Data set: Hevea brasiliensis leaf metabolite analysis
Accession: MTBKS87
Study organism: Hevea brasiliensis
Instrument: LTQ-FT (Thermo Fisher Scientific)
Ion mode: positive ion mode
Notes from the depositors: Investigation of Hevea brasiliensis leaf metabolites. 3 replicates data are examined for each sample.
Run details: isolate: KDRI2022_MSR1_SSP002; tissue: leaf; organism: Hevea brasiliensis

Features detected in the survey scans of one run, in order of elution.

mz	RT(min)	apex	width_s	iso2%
309.004	24.54	7.3e3	11	-
208.039	24.54	6.3e3	12	-
631.263	24.54	6.2e3	21	-
405.459	24.54	6.1e3	24	-
487.187	24.54	4.0e3	16	-
379.038	24.56	2.3e4	14	46
380.023	24.56	1.4e4	300	-
304.634	24.56	8.9e3	24	-
509.170	24.56	7.3e3	12	-
405.196	24.56	7.0e3	28	-
571.145	24.56	5.2e3	9	-
610.212	24.56	5.1e3	21	-
504.202	24.56	5.0e3	9	-
487.177	24.56	4.1e3	11	-
504.212	24.56	4.0e3	7	-
779.202	24.59	2.0e4	9	-
236.184	24.59	1.7e4	55	-
380.028	24.59	1.3e4	30	-
553.596	24.59	1.2e4	44	-
425.142	24.59	9.5e3	11	-
309.991	24.59	9.1e3	285	-
779.187	24.59	8.6e3	7	-
757.181	24.59	7.6e3	9	-
418.600	24.59	5.5e3	7	-
779.163	24.59	5.1e3	11	-
579.270	24.59	4.4e3	34	-
608.267	24.59	3.8e3	19	-
757.206	24.63	9.5e3	9	-
553.930	24.63	4.1e3	12	-
540.947	24.65	9.4e3	31	-
657.070	24.68	1.0e4	5	-
374.143	24.71	5.1e3	10	-
304.641	24.77	1.3e4	12	-
411.196	24.77	8.0e3	12	-
374.145	24.80	2.1e4	9	-
379.100	24.80	2.1e4	9	-
406.243	24.80	1.9e4	7	-
467.153	24.80	8.2e3	16	-
1041.206	24.80	7.8e3	8	-
309.004	24.80	7.1e3	12	-
208.039	24.80	6.7e3	26	-
821.392	24.80	5.1e3	15	-
374.135	24.80	4.7e3	7	-
441.071	24.80	4.4e3	7	-
379.097	24.80	4.2e3	10	-
1019.226	24.83	2.1e4	10	-
473.170	24.83	6.9e3	8	-
371.097	24.86	1.3e4	10	-
411.188	24.86	8.2e3	8	-
405.208	24.86	5.8e3	28	-
393.069	24.86	5.7e3	12	-
388.114	24.86	4.0e3	10	-
353.087	24.88	5.8e3	7	-
463.158	24.91	5.0e3	8	-
607.265	24.94	1.5e4	85	-
577.189	24.94	1.2e4	5	-
365.084	24.94	6.6e3	10	-
415.061	24.94	6.2e3	12	-
450.071	24.94	5.8e3	8	-
572.234	24.94	5.1e3	12	-
388.254	25.00	4.8e3	10	-
815.993	25.00	4.2e3	45	-
369.152	25.03	4.9e3	7	-
266.233	25.03	4.2e3	10	-
304.641	25.05	1.4e4	19	-
249.206	25.05	7.2e3	24	-
612.209	25.05	6.8e3	22	-
621.215	25.05	5.8e3	10	-
405.447	25.05	5.4e3	29	-
817.990	25.05	5.2e3	25	-
816.971	25.05	4.3e3	30	-
820.980	25.05	3.9e3	22	-
236.184	25.08	1.6e4	20	-
814.989	25.08	1.4e4	59	-
271.188	25.08	1.3e4	17	-
470.357	25.08	8.8e3	19	-
405.208	25.08	8.5e3	15	-
405.459	25.08	6.7e3	32	-
812.992	25.08	5.1e3	48	-
616.260	25.08	4.8e3	8	-
625.266	25.08	3.9e3	10	-
309.004	25.11	5.0e3	12	-
305.137	25.11	4.6e3	5	-
540.947	25.14	1.0e4	69	-
311.995	25.16	1.6e4	48	-
469.354	25.19	2.3e4	35	-
271.188	25.19	1.7e4	15	-
304.641	25.19	1.4e4	28	-
553.261	25.19	1.3e4	66	-
304.634	25.19	9.3e3	20	-
249.206	25.19	7.9e3	23	-
811.902	25.19	7.2e3	15	-
309.004	25.19	6.7e3	10	-
570.325	25.19	6.1e3	27	-
208.039	25.19	5.8e3	8	-
626.279	25.19	4.8e3	56	-
382.029	25.22	7.3e3	26	-
522.182	25.22	6.2e3	10	-
415.198	25.22	6.0e3	10	-
541.281	25.22	5.2e3	17	-
818.984	25.28	7.2e3	38	-
527.138	25.28	6.0e3	12	-
612.290	25.28	4.2e3	25	-
816.986	25.31	1.3e4	59	-
463.157	25.31	7.5e3	7	-
409.183	25.36	2.5e4	8	-
439.156	25.36	6.8e3	5	-
311.001	25.36	6.2e3	27	-
246.052	25.36	5.1e3	7	-
409.172	25.36	3.6e3	10	-
404.228	25.39	1.6e4	7	-
271.189	25.39	1.3e4	14	-
463.158	25.39	1.3e4	7	-
434.201	25.39	1.3e4	8	-
394.082	25.39	1.2e4	8	-
450.071	25.39	7.3e3	12	-
415.061	25.39	7.2e3	11	-
763.170	25.39	6.8e3	9	-
493.168	25.39	6.7e3	12	-
353.087	25.39	6.7e3	9	-
812.421	25.39	5.4e3	50	-
455.049	25.39	4.6e3	7	-
471.153	25.39	4.4e3	7	-
405.173	25.39	4.3e3	14	-
608.267	25.39	3.9e3	34	-
393.069	25.42	1.1e4	11	-
393.076	25.42	9.7e3	14	-
388.114	25.42	7.0e3	13	-
979.374	25.42	6.1e3	11	-
809.248	25.42	5.5e3	9	-
439.158	25.45	2.2e4	9	-
371.097	25.45	1.9e4	11	-
501.128	25.45	6.7e3	9	-
435.206	25.45	6.1e3	8	-
469.154	25.45	6.0e3	13	-
995.963	25.45	4.6e3	8	-
507.145	25.45	4.3e3	9	-
371.088	25.45	4.2e3	13	-
844.459	25.45	3.8e3	11	-
359.745	25.47	4.1e3	23	-
464.213	25.51	1.0e4	15	-
521.202	25.54	2.3e4	9	-
561.173	25.54	6.2e3	11	-
395.121	25.54	5.7e3	9	-
463.119	25.54	4.3e3	9	-
390.176	25.58	2.3e4	9	-
457.102	25.58	1.4e4	7	-
304.634	25.58	9.3e3	29	-
561.186	25.58	9.2e3	10	-
623.165	25.58	7.5e3	9	-
843.455	25.58	7.4e3	27	-
208.039	25.58	7.2e3	40	-
382.029	25.58	6.3e3	14	-
390.166	25.58	5.1e3	9	-
395.128	25.58	4.7e3	16	-
521.184	25.58	3.7e3	10	-
272.191	25.58	3.7e3	30	-
496.275	25.61	7.5e3	11	-
553.931	25.61	6.4e3	17	-
570.325	25.64	6.9e3	68	-
305.142	25.64	6.6e3	24	-
474.293	25.64	6.5e3	9	-
469.354	25.69	2.1e4	30	-
404.154	25.69	6.7e3	7	-
462.197	25.69	4.8e3	7	-
499.193	25.69	4.6e3	9	-
635.232	25.69	4.0e3	9	-
492.339	25.69	3.7e3	44	-
304.641	25.72	1.3e4	19	-
1123.646	25.72	1.0e4	29	-
309.991	25.72	9.6e3	111	-
249.206	25.72	7.1e3	26	-
405.208	25.72	6.9e3	23	-
377.084	25.72	6.4e3	9	-
236.182	25.72	5.5e3	21	-
551.212	25.72	5.2e3	14	-
379.098	25.72	5.2e3	16	-
405.447	25.72	4.9e3	45	-
816.971	25.72	4.7e3	34	-
586.249	25.75	1.9e4	19	-
405.459	25.75	6.6e3	37	-
409.111	25.78	1.8e4	10	-
404.155	25.78	1.4e4	9	-
379.100	25.81	1.8e4	9	-
470.357	25.81	6.9e3	12	-
374.145	25.81	6.6e3	10	-
309.004	25.81	5.3e3	14	-
821.894	25.84	4.0e3	16	-
867.215	25.84	3.9e3	9	-
595.200	25.84	3.8e3	7	-
535.076	25.92	1.6e4	8	-
236.184	25.92	1.3e4	12	-
471.154	25.92	1.0e4	7	-
286.065	25.92	8.4e3	10	-
404.224	25.92	6.3e3	8	-
404.217	25.92	6.3e3	10	-
477.171	25.92	5.4e3	12	-
387.198	25.92	5.2e3	12	-
410.183	25.92	3.7e3	12	-
468.150	25.95	2.2e4	7	-
